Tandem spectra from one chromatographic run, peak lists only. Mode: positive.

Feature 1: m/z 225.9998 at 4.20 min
mz;Abund
179.9923;1000
136.0188;377
183.0797;368
166.9829;81
168.0541;73
180.9934;71
207.9866;70
116.0432;66
181.9899;64
140.0582;54
159.0791;52
153.0690;52
155.0895;48
109.0118;44
130.9945;42
152.0656;38
127.0505;36
115.0514;36
179.9648;36
123.0112;31

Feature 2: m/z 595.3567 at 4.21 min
mz;Abund
470.2603;1000
345.1724;499
471.2601;281
344.1680;229
343.1575;164
346.1704;161
110.0722;155
130.0637;153
269.1290;134
476.0517;131

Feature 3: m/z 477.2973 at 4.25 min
mz;Abund
477.2992;1000
283.2428;115
422.2222;72
337.2028;59
284.2342;49
147.1132;43
215.1059;42
201.1669;39

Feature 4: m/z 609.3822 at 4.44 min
mz;Abund
609.3820;1000
303.1682;34
180.1051;26
311.9878;25
161.0888;24
195.0212;24
299.1457;24
391.1786;24
278.9552;24

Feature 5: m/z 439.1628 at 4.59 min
mz;Abund
275.0797;1000
219.0172;745
201.0071;548
257.0708;290
276.0832;240
164.9846;234
182.9962;193
239.0558;151
200.9624;57
298.1007;57
239.0865;54
213.0830;51
223.0898;48
191.0237;46
177.0344;45
258.0771;44
224.0217;41
186.9884;40

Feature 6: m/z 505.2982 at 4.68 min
mz;Abund
505.2991;1000
445.2785;161
445.2363;57
446.2870;44
387.2433;43

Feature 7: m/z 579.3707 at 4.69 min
mz;Abund
579.3685;1000
303.0874;56
246.9815;53

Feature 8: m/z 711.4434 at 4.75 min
mz;Abund
711.4496;1000
86.0996;121
207.1116;83
159.0850;78
655.2957;72
227.0640;60
240.1423;58
259.1144;55

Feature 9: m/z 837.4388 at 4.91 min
mz;Abund
343.2088;1000
207.1136;421
120.0788;380
129.1005;292
215.1387;260
187.1439;210
277.1184;176
136.0760;164
159.0912;145
376.1892;142
185.1646;140
344.2097;122
110.0708;113
310.1757;97
217.1367;96
358.2032;96
315.1293;95
257.1225;91
328.2136;85
235.1065;80
133.0621;78
226.1168;77
158.0926;75
141.0628;75
244.1197;73
272.1707;70
199.1100;66
261.1560;63
244.0930;61
326.1833;60
213.1610;58
245.1302;57
326.2140;57
172.1056;56
208.1157;56
187.0725;55

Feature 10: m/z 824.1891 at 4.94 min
mz;Abund
207.1120;1000
120.0792;620
235.1079;262
208.1155;162
159.0902;150
129.1012;148
136.0757;134
244.0946;127
110.0705;124
315.1279;104
162.0898;89
227.1024;81
382.1726;74
199.1102;71
144.0798;67
187.0734;66
226.1170;64
310.1731;64
130.0627;63
201.0868;59
195.0862;58
121.0837;57
233.1630;56
86.0953;53
173.1341;51
240.1344;50
364.1645;46
101.0718;43
236.1072;43
200.0993;41
166.0588;41
267.1519;40
355.2001;40
258.1113;39
337.1957;39
536.2692;37

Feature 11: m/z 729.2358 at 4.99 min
mz;Abund
517.1525;1000
323.0795;584
499.1417;395
518.1547;311
500.1451;143
324.0834;84
269.0470;81
519.1602;66
305.0703;59
278.0450;53
275.0609;40
159.0894;39
341.0899;36
287.0580;33
540.1646;32

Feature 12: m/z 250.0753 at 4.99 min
mz;Abund
185.0952;1000
170.0721;522
186.0979;205
154.0771;170
153.0695;169
158.0722;133
155.0850;123
169.0646;101
115.0528;96
171.0751;90
142.0773;87
152.0611;50
128.0609;42
181.0757;34
159.0751;34
141.0691;30

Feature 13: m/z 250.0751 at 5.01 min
mz;Abund
185.0954;1000
170.0717;473
154.0768;219
186.0976;216
158.0706;146
153.0704;134
155.0848;117
169.0625;114
141.0679;87
152.0603;61
115.0535;59
142.0784;46
171.0753;42
181.0754;38
159.0831;37
129.0704;33
157.0630;32

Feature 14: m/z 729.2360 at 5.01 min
mz;Abund
517.1530;1000
323.0789;559
499.1430;475
518.1576;304
159.0890;121
500.1448;118
120.0809;115
207.1146;82
305.0669;81
324.0818;70
269.0488;70
287.0580;66
726.4719;56
136.0755;55
278.0440;55
110.0691;51
519.1592;49
515.1345;49
129.1015;44
201.0848;42
310.1785;42
130.0675;41
725.4538;39
102.0575;39
187.0704;39
292.0612;31
325.0862;30

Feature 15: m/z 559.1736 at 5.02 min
mz;Abund
323.0793;1000
517.1542;425
499.1442;204
278.0446;169
324.0827;138
365.1050;113
185.0975;106
518.1523;106
269.0451;97
275.0634;87
287.0581;83
305.0733;83
278.0081;76
260.0359;69
307.0451;68
277.0351;65
500.1583;64
274.0633;62
302.1685;61
261.0772;56
279.0504;55
341.0963;54
186.0945;53
285.0381;53
464.2771;50
276.0637;49
295.0403;48
185.0654;48
325.0778;48
519.1482;46
287.1079;45
147.1060;44
331.1216;40
244.0611;37
539.1400;37
347.0941;37

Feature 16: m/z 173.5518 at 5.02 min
mz;Abund
115.0546;1000
158.0710;550
170.0728;256
143.0492;228
141.0688;175
152.0618;168
153.0696;165
169.0609;138
142.0768;127
128.0604;125
154.0775;124
171.0877;97
146.9948;85
155.0471;66
129.0689;65
144.0510;55
98.0359;54
168.0573;50
155.0799;42

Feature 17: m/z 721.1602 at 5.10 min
mz;Abund
207.1134;1000
120.0798;832
159.0919;376
136.0769;297
130.0661;262
129.1006;200
235.1069;189
144.0824;164
103.0555;160
187.0644;146
203.0669;116
201.0870;111
160.0967;110
183.1154;107
364.1580;105
208.1159;104
227.1016;103
162.0886;102
233.1651;98
110.0724;96
195.0840;92
244.0909;88
252.1049;88
121.0846;84
141.0646;80
211.1221;79
300.1486;79
84.0818;77
132.0830;75
261.1489;72
536.2645;68
315.1254;63
496.2502;63
337.1935;60
226.1183;60
199.1074;59

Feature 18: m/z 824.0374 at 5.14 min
mz;Abund
207.1128;1000
120.0795;624
235.1071;318
208.1163;191
159.0907;186
129.1008;153
162.0914;149
130.0642;126
136.0756;117
244.0901;116
110.0655;102
236.1110;96
355.1969;75
364.1678;71
84.0817;71
182.0798;71
121.0818;70
187.0744;67
233.1668;67
315.1201;66
201.1242;61
165.0518;61
300.1574;56
201.0920;50
244.1299;50
157.0589;49
163.0933;47
115.0841;47
227.0641;47
227.1048;46
451.1966;45
187.1044;45
310.1754;44
382.1753;42
132.0767;39
245.0722;38

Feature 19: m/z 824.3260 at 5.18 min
mz;Abund
207.1120;1000
120.0807;661
235.1050;321
129.1020;254
159.0874;122
136.0743;116
121.0799;113
162.0919;98
199.1099;88
310.1786;84
208.1165;83
382.1859;82
244.0905;81
133.0612;75
315.1248;72
364.1620;72
233.1679;70
130.0627;68
182.0817;68
187.0767;68
536.2620;67
226.0767;66
110.0689;62
355.1950;62
267.1512;53
227.1038;50
160.0932;50
337.1802;46
84.0771;45
144.0791;44
217.0971;43
240.1354;43
201.0848;42
229.1065;42
300.1616;42
252.1027;42

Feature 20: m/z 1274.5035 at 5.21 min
mz;Abund
230.1135;1000
358.1711;845
129.1018;304
226.1149;295
354.1775;279
462.2238;273
761.4067;239
575.2989;208
674.3694;166
136.0770;151
874.4898;147
875.4846;147
159.0934;143
1086.4567;139
469.2066;137
762.4129;126
101.0715;119
247.1426;118
598.2484;118
359.1719;112
334.1240;107
337.1494;106
729.2808;105
245.0870;102
185.0876;98
231.1123;95
115.0841;90
501.1918;90
120.0837;85
711.3358;84
583.2894;82
119.0793;81
383.1910;81
202.1231;76
373.1360;76
195.0733;74

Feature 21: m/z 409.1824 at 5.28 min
mz;Abund
409.1827;1000
195.0649;551
167.0728;453
315.0344;243
196.0672;196
343.1031;191
287.0457;182
241.0666;176
141.0546;168
107.0880;151
169.0505;151
121.0629;149
305.0623;130
179.0323;128
243.0540;126
223.0600;120
197.0716;119
242.0766;119
337.2032;118
365.1908;118
325.0937;115
123.0791;113
103.0565;110
219.0135;104
389.1098;102
152.0786;98
225.0444;98
298.1273;97
169.0874;95
151.0805;94
178.0583;91
188.0781;91
184.0756;86
193.0517;86
340.2271;86
214.0776;85

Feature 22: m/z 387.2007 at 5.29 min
mz;Abund
195.0647;1000
167.0702;735
149.0589;590
193.0494;436
223.0604;420
221.0434;299
151.0743;282
169.0501;262
121.0642;203
123.0788;202
141.0533;169
169.0860;141
165.0538;137
177.0541;131
147.0425;105
241.0723;100
125.0236;92
239.0556;83
195.0271;72
168.0728;67
196.0674;66
137.0581;56
123.0427;55
151.0408;47
194.0502;46
213.0739;44
197.0801;43
175.0376;38
211.0587;37
179.0685;35
229.1097;34
230.1111;30

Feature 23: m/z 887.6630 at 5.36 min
mz;Abund
207.1113;1000
120.0790;433
235.1066;242
129.1025;205
208.1172;168
136.0764;115
110.0670;97
115.0840;88
187.0652;84
162.0888;79
240.1329;72
364.1669;71
227.1013;70
84.0807;69
310.1728;67
885.5291;65
315.1299;61
201.0861;60
244.0918;57
159.0897;56
141.0633;55
236.1077;55
635.2816;52
130.0636;51
355.1955;50
297.1116;49
268.1501;47
102.0562;46
258.1322;45
355.1642;44
155.0797;44
536.2957;44
113.0717;43
449.2109;43
496.2353;43
121.0859;43

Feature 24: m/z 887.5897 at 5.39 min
mz;Abund
207.1133;1000
120.0798;456
235.1063;317
159.0931;286
310.1825;171
129.1031;159
885.5339;120
236.1072;113
208.1148;107
258.1060;104
110.0642;102
121.0842;100
244.0883;100
355.1981;94
228.1092;90
364.1553;88
272.1332;83
133.0601;79
400.1868;78
115.0893;77
130.1030;73
388.1890;72
227.0991;70
130.0600;69
240.1295;68
763.4009;67
112.0812;65
451.1850;64
187.0611;64
129.0628;60
311.1780;59
199.0738;59
229.1303;59
371.1675;58
538.2319;57
139.0533;56

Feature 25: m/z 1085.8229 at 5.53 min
mz;Abund
288.1543;1000
120.0793;441
136.0740;425
270.1421;261
129.1016;230
169.0971;222
440.2078;204
216.0970;178
297.1506;160
141.1006;151
289.1576;150
416.2111;131
283.1435;122
223.1078;114
400.2214;110
229.1168;101
219.1440;97
417.2062;97
230.1072;96
287.1357;94
398.2074;90
574.2833;85
243.1347;77
493.2356;77
858.3464;72
181.0598;72
262.1147;71
526.2228;71
212.1029;70
269.1258;70
173.1282;70
382.2018;70
687.3452;69
137.0815;68
511.2484;68
422.1935;67

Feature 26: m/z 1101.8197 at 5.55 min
mz;Abund
416.2143;1000
248.1255;545
120.0796;317
136.0755;313
398.2036;234
417.2171;234
147.0755;211
440.2126;173
702.3438;168
270.1452;141
129.1007;127
230.1160;109
216.0987;91
229.1205;86
130.0489;85
169.0969;83
311.1405;80
212.1044;80
101.0712;76
643.7840;70
684.3228;69
398.1648;68
240.1339;67
173.1280;66
223.1059;66
234.1250;64
944.4756;64
247.1464;61
594.2682;61
141.1042;61
544.2722;61
201.1229;60
231.0954;59
269.1259;59
311.1714;58
379.1628;58

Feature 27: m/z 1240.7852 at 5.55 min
mz;Abund
288.1529;1000
136.0763;391
169.0960;284
270.1461;281
440.2143;274
416.2169;232
120.0793;155
191.1041;133
400.2208;116
129.1018;115
398.1986;111
147.0737;109
229.1172;106
289.1572;106
498.2429;99
382.2096;94
529.2523;87
417.2346;84
1240.7802;81
376.1935;77
687.3506;77
141.1007;73
422.2059;73
288.1134;71
290.1682;71
262.1165;70
365.1779;70
441.2195;69
248.1226;66
173.0914;65
270.1114;64
201.1235;64
219.1487;64
223.1073;64
379.1587;63
550.2990;63

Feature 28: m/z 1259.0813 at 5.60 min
mz;Abund
416.2132;1000
248.1236;373
440.2133;214
417.2210;196
398.2036;151
270.1456;139
147.0767;136
120.0817;117
136.0744;109
288.1547;97
230.1126;90
201.1224;81
544.2722;76
511.2519;74
702.3394;71
418.2220;66
249.1229;63
129.0993;62
422.2004;61
311.1443;60
441.2152;59
169.0874;58
455.2263;52
141.1004;49
283.1459;47
223.1060;47
214.1168;45
173.0903;44
215.1395;44
229.0960;43
400.2119;43
377.1823;43
219.1484;42
749.2982;42
376.1788;42
815.4263;41

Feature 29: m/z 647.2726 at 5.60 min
mz;Abund
299.1390;1000
300.1430;260
327.1310;141
645.2477;134
441.1639;132
120.0763;99
443.1758;97
647.2641;90
329.1551;86
103.0535;79
205.0981;71
644.0088;68
257.1261;65
212.0893;64
164.0891;61
245.0933;58
411.1510;58
442.1767;55
407.1339;55
284.1207;53
241.1366;52
645.2934;51
291.0866;50
331.1242;50
456.2303;49
225.1126;48
113.1101;47
559.9598;47

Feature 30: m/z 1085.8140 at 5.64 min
mz;Abund
288.1555;1000
136.0746;784
120.0801;522
416.2119;353
141.1021;286
129.1024;266
230.1181;254
169.0966;239
440.2170;236
229.1258;186
270.1400;181
216.0960;180
379.1593;171
289.1580;158
398.2121;146
606.2886;146
311.1702;138
269.1246;133
816.4099;123
248.1278;120
382.2014;115
219.1492;115
400.2176;111
191.0974;106
376.1871;104
610.3041;102
705.3606;101
147.0770;99
173.1290;99
702.3519;97
234.1270;96
594.2574;93
201.1237;92
775.3875;91
441.2177;88
311.1429;87

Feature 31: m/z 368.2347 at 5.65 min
mz;Abund
168.0561;1000
170.0547;333
169.0605;128
151.0282;103
116.0602;87
153.0293;73

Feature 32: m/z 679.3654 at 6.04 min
mz;Abund
351.1778;1000
677.4492;185
159.0886;108
352.1758;107
353.1942;105
622.0339;91
110.0702;76
677.4008;63
207.1135;55
226.1286;54
98.9822;51
352.1447;50
244.0930;49
495.2290;48
564.0249;48
442.8521;47
600.7057;47
104.1075;44

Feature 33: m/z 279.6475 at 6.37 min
mz;Abund
184.0729;1000
216.9799;416
104.1067;385
190.9645;338
172.9526;241
198.9662;221
136.9305;200
124.9979;198
112.9896;166
154.9410;156
131.0025;154
228.9792;153
180.9581;135
149.0136;114
162.9442;92
98.9865;81
181.0270;73
86.0976;61
163.0149;59
258.0415;55
192.9539;53
240.0983;52
185.0732;52
118.9176;47
135.9240;41
214.9613;41
196.9516;35
102.0054;33

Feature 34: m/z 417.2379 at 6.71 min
mz;Abund
195.0284;1000
213.0361;245
167.0336;212
167.0737;210
125.0246;184
181.0850;161
149.0557;125
185.0431;122
195.0640;118
209.0762;112
183.0325;96
98.9781;94
196.0291;94
223.0539;89
133.1012;82
157.0993;80
95.0422;77
121.0703;75
165.0185;73
163.0224;73
123.0386;70
225.0425;69
155.0051;68
177.1231;68
139.0414;67
231.0514;58
195.9916;57
157.0510;57
163.0744;56
191.1431;56
149.0256;52
102.0948;51
221.1785;51
223.1322;51
186.1031;49

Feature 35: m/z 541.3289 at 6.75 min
mz;Abund
485.2591;1000
104.1064;486
339.2866;270
146.9801;195
184.0719;128
504.3405;117
216.9774;73
486.2670;73
475.2113;70
240.0985;63
339.2231;53
340.2922;42
505.3425;41
504.2710;38
86.0935;36
198.9657;32
441.2350;31
476.2164;31
445.2680;30

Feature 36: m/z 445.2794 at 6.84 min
mz;Abund
195.0645;1000
223.0596;526
167.0694;399
169.0488;333
151.0748;303
149.0586;245
241.0711;162
123.0789;159
141.0536;142
197.0802;142
196.0686;139
169.0843;125
193.0492;112
221.0439;92
121.0636;86
224.0622;75
213.0765;75
177.0522;75
179.0696;55
239.0566;41
168.0729;37
155.0691;31

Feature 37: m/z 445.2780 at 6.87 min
mz;Abund
195.0653;1000
149.0586;575
221.0447;541
223.0576;441
167.0683;400
193.0478;375
179.0313;353
151.0732;338
169.0483;313
169.0848;172
141.0546;146
241.0733;122
151.0421;122
123.0796;121
239.0520;109
121.0634;105
196.0659;93
165.0538;90
147.0451;89
194.0506;84
125.0212;81
197.0805;79
213.0740;74
222.0443;67
150.0637;65
211.0601;60
175.0353;51
179.0680;49
177.0549;48
197.0450;48
249.1092;43
115.0384;42
107.0511;41
277.1100;39
195.0308;37
185.0771;35

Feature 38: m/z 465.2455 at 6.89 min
mz;Abund
465.2433;1000
409.1776;125
195.0628;107
223.0611;65
292.2962;62
347.1830;51
241.0671;48
391.1680;41
221.0433;31
169.0858;31
151.0781;31
196.0714;30
107.0836;27
184.0741;27
124.0853;27
215.0836;27
214.0866;26
197.0787;25
216.9776;24
178.0624;23
310.3132;23
224.0667;22
410.1829;22
337.1221;21

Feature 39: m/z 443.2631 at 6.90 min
mz;Abund
221.0445;1000
179.0338;853
151.0390;240
195.0662;171
193.0485;163
222.0476;107
180.0361;99
149.0597;84
239.0527;77
165.0538;75
151.0747;69
167.0698;66
223.0574;63
211.0596;60
121.0636;35
147.0432;33
181.0372;32
169.0855;31

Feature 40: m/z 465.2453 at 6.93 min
mz;Abund
465.2453;1000
241.0698;90
224.0547;90
169.0498;81
195.0669;76
391.1749;71
223.0666;59
409.1859;57
151.0676;54
169.0144;54
167.0718;50
121.1053;47
145.0098;47
341.2352;42

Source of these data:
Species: Homo sapiens
Mass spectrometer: maXis
Study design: Plasma from patients with Staphylococcus aureus infection was profiled by untargeted LC-MS/MS to find infection biomarkers.
Material: plasma
Dataset: S aureus infection biomarkers
MassIVE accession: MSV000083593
